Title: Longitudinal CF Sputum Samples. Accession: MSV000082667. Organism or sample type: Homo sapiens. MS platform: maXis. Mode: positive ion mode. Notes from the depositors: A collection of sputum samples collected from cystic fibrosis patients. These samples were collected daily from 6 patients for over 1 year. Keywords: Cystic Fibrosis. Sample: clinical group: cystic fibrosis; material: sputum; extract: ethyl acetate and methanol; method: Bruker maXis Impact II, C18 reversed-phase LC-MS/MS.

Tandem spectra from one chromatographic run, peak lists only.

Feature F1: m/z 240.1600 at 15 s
w (below 5%): 77.046 79.058 80.054 107.054 119.074 132.077 134.062 135.067 147.067. m (5-30%): 92.060 93.075 94.072 104.060 105.061 106.068 117.060 118.065 119.052 122.073 131.049 131.072 146.060 149.079. s (above 30% of base peak): 91.058 103.057 120.084 121.068 130.068 133.055 148.078.

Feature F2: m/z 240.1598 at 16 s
w (below 5%): 79.057 106.068 122.070 147.073. m (5-30%): 77.043 93.075 105.060 107.049 117.061 118.068 119.053 119.076 120.083 121.100 130.096 131.052 131.070 134.057 135.074 136.079 146.062 149.081. s (above 30% of base peak): 91.058 103.058 121.067 130.067 133.054 148.078.

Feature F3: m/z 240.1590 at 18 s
w (below 5%): 78.048 91.082 92.058 94.067 121.109 136.073. m (5-30%): 77.043 93.073 104.056 105.060 106.065 107.051 117.060 118.067 119.049 120.083 122.070 131.051 131.072 134.057 135.068 146.062 147.068 149.078. s (above 30% of base peak): 91.058 103.057 121.067 130.067 133.054 148.076.

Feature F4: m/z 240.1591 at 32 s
w (below 5%): 77.044 79.058 80.061 92.058 94.069 104.053 105.059 106.068 119.052 119.075 147.068. m (5-30%): 93.075 103.057 107.052 117.060 118.067 122.070 131.051 131.072 134.058 135.069 136.077 146.060 149.081. s (above 30% of base peak): 91.058 120.083 121.067 130.068 133.054 148.077.

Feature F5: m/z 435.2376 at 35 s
m (5-30%): 110.074 129.105 132.104 136.076 140.072 141.102 143.119 145.098 159.079 166.055 168.066 169.100 173.090 183.116 183.151 187.107 189.075 189.125 197.129 201.086 201.122 205.101 211.144 215.139 229.154 231.170 233.149 313.189 325.187 341.180 358.204 396.219. s (above 30% of base peak): 188.071 203.102 231.098 244.165.

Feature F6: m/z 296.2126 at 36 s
m (5-30%): 84.049 84.084 86.100 88.079 98.099 102.060 104.056 110.072 116.111 119.052 121.087 123.119 124.114 129.066 129.104 130.088 142.122 156.077 165.059 169.133 174.147 182.155 185.103 186.092 187.145 198.187 231.117 238.175 245.166. s (above 30% of base peak): 116.072 120.082 136.077 147.115 158.118 166.088 244.164.

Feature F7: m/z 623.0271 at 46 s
m (5-30%): 477.987 541.011 558.008. s (above 30% of base peak): 540.006 623.030.

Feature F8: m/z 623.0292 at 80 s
m (5-30%): 134.040 213.050 221.103 250.905 287.943 288.924 289.944 331.979 333.063 334.932 353.948 355.233 374.758 393.965 395.973 413.976 414.976 432.442 444.837 448.777 455.979 456.991 475.995 476.991 477.982 478.965 497.088 508.154 519.995 523.079 540.215 541.040 556.102. s (above 30% of base peak): 540.005 558.022 623.034.

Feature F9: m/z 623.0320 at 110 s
m (5-30%): 95.982 185.924 186.013 248.912 289.944 292.001 307.059 314.855 331.954 332.133 356.955 371.960 391.985 393.967 413.992 415.888 415.966 431.183 438.266 440.253 455.943 455.983 475.993 476.026 476.983 477.988 478.992 493.999 499.810 518.934 541.001 558.009. s (above 30% of base peak): 540.007 623.029.

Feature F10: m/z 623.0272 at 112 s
m (5-30%): 125.990 219.092 227.993 289.041 308.934 322.873 329.953 331.954 333.950 349.966 371.957 374.022 383.129 394.951 396.994 416.954 433.970 436.979 442.104 453.906 455.990 478.043 494.003 515.952 523.138 526.092 533.648 541.007 558.013 559.019 602.013 618.318. s (above 30% of base peak): 475.990 477.984 540.009 623.027.

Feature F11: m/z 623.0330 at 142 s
m (5-30%): 125.099 135.004 182.889 237.111 240.140 245.930 247.121 261.164 270.134 289.939 289.997 331.951 333.948 374.990 378.098 393.994 400.868 413.977 414.962 415.972 419.220 438.742 448.829 455.989 462.161 468.708 476.007 477.978 481.870 492.161 532.780 558.011 559.030. s (above 30% of base peak): 540.005 541.007 623.029.

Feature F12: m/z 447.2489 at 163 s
m (5-30%): 120.081 129.107 130.092 137.079 173.126 182.080 187.133 198.088 199.174 201.120 202.083 203.105 212.110 216.099 217.079 229.115 231.100 233.150 237.089 243.130 247.150 249.085 269.158 270.146 274.030 297.155 298.145 309.177 314.188 344.223 365.716 382.193 390.182 407.003 444.298. s (above 30% of base peak): 447.253.

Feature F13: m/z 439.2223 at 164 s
m (5-30%): 84.052 102.057 127.051 129.101 141.103 159.084 162.105 165.052 171.115 190.093 199.108 216.142 217.145 221.103 228.102 231.161 235.113 239.122 249.102 268.116 331.166 334.191 352.193 356.146 378.153 406.129. s (above 30% of base peak): 110.073 136.080 143.117 215.138 227.106 267.107 354.169 354.675 396.154 424.145.

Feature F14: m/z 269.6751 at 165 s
w (below 5%): 81.050 119.054 120.061 122.073 138.087 152.089 203.125 209.124 211.104 213.137. m (5-30%): 83.066 84.084 86.097 93.047 99.096 111.081 112.089 115.091 120.084 129.105 132.082 132.107 136.077 138.125 165.079 177.034 208.148 218.094 225.170 234.141 235.122 242.197 249.136 253.163 259.131. s (above 30% of base peak): 110.074.

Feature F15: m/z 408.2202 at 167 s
m (5-30%): 86.101 110.073 112.088 118.094 132.106 136.073 141.067 141.102 169.109 183.118 185.056 215.045 221.098 227.064 227.106 229.116 229.153 231.121 235.079 251.097 252.098 253.159 265.100 272.132 302.206 308.163 311.136 327.198 353.191 358.184 365.892 372.209. s (above 30% of base peak): 129.105 189.122 201.127 386.179.

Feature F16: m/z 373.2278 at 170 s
m (5-30%): 86.099 102.057 110.075 116.111 132.103 136.078 137.079 139.090 147.081 148.059 155.084 159.114 169.098 173.127 185.056 185.131 195.084 205.084 212.139 214.149 215.135 230.154 231.111 240.135 243.169 288.201 296.122 301.150 305.098 306.117 307.122 352.202 371.231. s (above 30% of base peak): 129.105 201.128 260.198.

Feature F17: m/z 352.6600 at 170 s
m (5-30%): 83.065 91.056 106.068 106.083 121.089 121.110 124.064 138.067 140.085 141.065 165.052 173.127 203.111 207.111 210.097 215.114 221.100 230.100 239.119 243.142 247.128 253.097 254.123 267.106 267.180 276.126 277.094 281.103 315.128 340.151. s (above 30% of base peak): 110.075 120.083 136.077 258.094 275.124 314.139.

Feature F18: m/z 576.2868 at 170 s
w (below 5%): 86.099 126.091 130.089 147.114 215.136 216.138 227.098 229.121 230.113 235.115 265.130 280.144 345.160 358.162 371.150 407.911 450.730 457.244 526.631 540.228 553.269 560.283 561.248 567.280 567.777 571.267 574.319. m (5-30%): 110.075 129.104 234.142 320.171 321.175 349.169 471.239. s (above 30% of base peak): 348.165 576.285.

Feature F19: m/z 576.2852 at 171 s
w (below 5%): 84.084 129.103 130.087 213.088 213.154 217.117 228.127 229.152 234.144 246.185 274.153 304.178 327.129 349.173 371.158 372.157 440.196 456.245 457.241 462.234 472.229 484.232 491.288 534.958 558.273 560.249 567.744 571.272 574.317. m (5-30%): 110.073 147.114 320.171 321.176 471.233. s (above 30% of base peak): 348.167 576.286.

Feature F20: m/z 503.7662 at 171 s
m (5-30%): 84.085 101.073 120.084 130.054 130.088 143.118 166.088 173.091 187.107 199.111 200.145 202.088 216.096 229.152 230.114 243.135 260.160 261.162 263.136 273.121 279.133 286.175 298.097 313.189 327.162 372.177 382.202 391.200 400.236 411.225 470.271 487.301. s (above 30% of base peak): 129.104 147.114 294.178 503.767.

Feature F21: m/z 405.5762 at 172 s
m (5-30%): 84.047 86.099 110.074 120.084 132.103 136.077 141.067 166.089 171.111 173.129 174.136 184.119 187.107 189.121 200.152 201.122 230.149 233.147 239.141 240.132 252.102 255.075 255.116 256.161 267.129 272.135 285.232 299.173 318.222 327.133 332.135 358.178 377.179. s (above 30% of base peak): 129.104 143.119 386.176.

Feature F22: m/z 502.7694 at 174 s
m (5-30%): 102.056 159.115 185.130 240.094 242.151 255.113 280.169 317.186 345.184 400.205. s (above 30% of base peak): 86.100 101.074 118.088 145.097 157.137 173.092 189.124 200.100 201.123 241.086 243.134 263.139 299.169 300.154 302.672 313.187 314.187 399.711 408.714 435.225 435.724 444.233 474.236 486.267 493.758 500.306.

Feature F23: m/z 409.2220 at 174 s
m (5-30%): 101.014 102.058 110.074 118.090 120.083 129.104 132.104 143.122 145.098 156.105 157.133 159.079 165.056 170.063 173.093 182.082 185.102 186.123 189.125 200.139 202.126 217.079 228.127 229.154 240.131 263.134 269.123 299.172 333.137 357.248 358.176 359.189. s (above 30% of base peak): 86.102 136.076 201.124 386.177.

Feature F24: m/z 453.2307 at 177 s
m (5-30%): 86.101 88.041 91.062 101.075 110.073 120.083 127.088 129.102 130.112 143.117 148.077 155.078 156.082 158.098 174.132 187.110 201.126 209.102 216.121 229.117 235.106 240.141 253.117 279.090 290.072 292.143 297.152 300.686 343.156 355.676 371.148 376.106 378.181 383.842. s (above 30% of base peak): 136.077 173.131.

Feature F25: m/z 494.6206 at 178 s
m (5-30%): 84.084 86.101 104.055 118.090 120.083 156.078 185.058 187.114 187.144 197.130 203.102 213.091 215.104 215.137 228.138 242.146 243.130 244.161 251.110 264.141 281.147 325.183 326.184 343.138 344.168 358.217 363.165 399.226 449.739 457.298 471.264. s (above 30% of base peak): 129.105 263.137 268.134 386.181 456.290.

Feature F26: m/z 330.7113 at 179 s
m (5-30%): 84.049 86.100 98.063 110.074 130.063 134.100 136.078 140.084 143.117 149.060 155.115 159.093 172.109 173.131 181.169 195.087 214.195 225.163 226.153 228.179 229.167 240.152 244.163 251.147 263.133 284.223 286.206. s (above 30% of base peak): 84.086 112.088 120.082 129.105 157.111 174.136 215.139 268.178 285.205.

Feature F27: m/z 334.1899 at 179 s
m (5-30%): 98.027 102.042 102.057 110.075 132.105 136.078 146.064 149.067 169.066 171.104 174.134 175.093 176.090 191.121 193.107 197.126 221.100 222.090 227.158 229.160 234.070 240.127 260.117 268.182 278.123 304.138 323.153. s (above 30% of base peak): 86.100 120.083 129.104 173.127 195.089 239.114 251.108 296.135 322.153.

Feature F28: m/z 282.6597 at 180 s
m (5-30%): 84.086 86.101 102.057 103.056 104.060 110.072 110.107 112.093 116.072 119.076 121.088 124.093 129.069 130.094 136.074 137.085 156.080 157.105 158.094 159.091 175.118 181.098 183.114 193.097 197.102 226.119 227.099 229.147 240.135 251.159 252.092 267.097 268.175 269.122 272.093. s (above 30% of base peak): 120.083.

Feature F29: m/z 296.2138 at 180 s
m (5-30%): 83.056 84.086 103.057 107.088 110.074 121.060 125.098 129.101 141.130 151.111 154.159 159.124 165.130 167.106 170.066 179.090 181.173 186.124 188.149 189.128 192.017 197.108 201.165 207.149 209.163 225.149 225.176 226.123 242.200 245.137 274.198. s (above 30% of base peak): 98.099 113.068 116.074 120.083 158.117.

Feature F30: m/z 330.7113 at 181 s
m (5-30%): 84.083 129.069 130.067 130.090 142.121 156.124 191.125 219.132 227.179 235.117 251.149 253.126 286.204 294.175 307.707. s (above 30% of base peak): 86.102 110.073 120.084 129.104 136.077 149.062 157.109 173.129 174.133 197.129 201.128 215.137 216.137 226.160 233.152 234.175 240.132 263.134 268.171 284.217 285.198.
